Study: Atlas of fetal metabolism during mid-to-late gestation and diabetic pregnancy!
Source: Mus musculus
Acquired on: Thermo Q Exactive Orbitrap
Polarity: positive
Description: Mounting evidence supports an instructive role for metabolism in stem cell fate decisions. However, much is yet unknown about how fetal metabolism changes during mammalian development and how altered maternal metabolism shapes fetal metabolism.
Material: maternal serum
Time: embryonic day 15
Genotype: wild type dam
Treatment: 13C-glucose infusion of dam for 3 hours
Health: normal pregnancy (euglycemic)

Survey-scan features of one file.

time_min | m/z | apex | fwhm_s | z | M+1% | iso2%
16.49 | 816.7833 | 1.9e5 | 16 | - | - | -
16.49 | 524.8191 | 1.5e5 | 13 | - | - | -
16.49 | 794.8014 | 1.4e5 | 13 | - | - | -
16.49 | 900.7656 | 1.2e5 | 13 | - | - | -
16.49 | 754.7830 | 1.0e5 | 13 | - | - | -
16.49 | 692.7832 | 9.4e4 | 13 | - | - | -
16.49 | 608.8008 | 8.7e4 | 13 | - | - | -
16.49 | 714.7657 | 8.6e4 | 13 | - | - | -
16.49 | 128.9748 | 7.9e4 | 10 | - | - | -
16.49 | 630.7837 | 6.8e4 | 13 | - | - | -
16.49 | 546.8012 | 6.7e4 | 16 | - | - | -
16.49 | 984.7465 | 6.2e4 | 13 | - | - | -
16.49 | 358.8522 | 5.1e4 | 16 | - | - | -
16.49 | 922.7460 | 4.4e4 | 13 | - | - | -
16.49 | 250.8463 | 4.0e4 | 13 | - | - | -
16.54 | 664.7931 | 2.8e5 | 13 | - | - | -
16.54 | 518.8108 | 2.2e5 | 13 | - | - | -
16.54 | 412.8214 | 2.2e5 | 16 | - | - | -
16.54 | 726.7930 | 1.9e5 | 13 | - | - | -
16.54 | 224.9118 | 1.8e5 | 19 | - | - | -
16.54 | 748.7748 | 1.7e5 | 13 | - | - | -
16.54 | 686.7745 | 1.6e5 | 13 | - | - | -
16.54 | 478.7927 | 1.6e5 | 13 | - | - | -
16.54 | 602.7929 | 1.4e5 | 13 | - | - | -
16.54 | 832.7574 | 1.2e5 | 13 | - | - | -
16.54 | 136.0213 | 6.4e4 | 394 | - | - | -
16.54 | 144.9518 | 4.6e4 | 36 | - | - | -
16.54 | 272.0319 | 2.4e4 | 70 | - | - | -
16.60 | 642.8115 | 2.4e5 | 16 | - | - | -
16.60 | 680.7672 | 2.3e5 | 13 | - | - | -
16.60 | 308.8550 | 2.1e5 | 16 | - | - | -
16.60 | 456.8107 | 1.8e5 | 13 | - | - | -
16.60 | 352.8445 | 1.6e5 | 16 | - | - | -
16.60 | 742.7671 | 1.6e5 | 16 | - | - | -
16.60 | 764.7487 | 1.5e5 | 13 | - | - | -
16.60 | 414.8446 | 1.3e5 | 16 | - | - | -
16.60 | 702.7491 | 1.2e5 | 13 | - | - | -
16.60 | 618.7669 | 1.1e5 | 13 | - | - | -
16.60 | 494.7665 | 1.1e5 | 16 | - | - | -
16.60 | 598.7837 | 9.4e4 | 13 | - | - | -
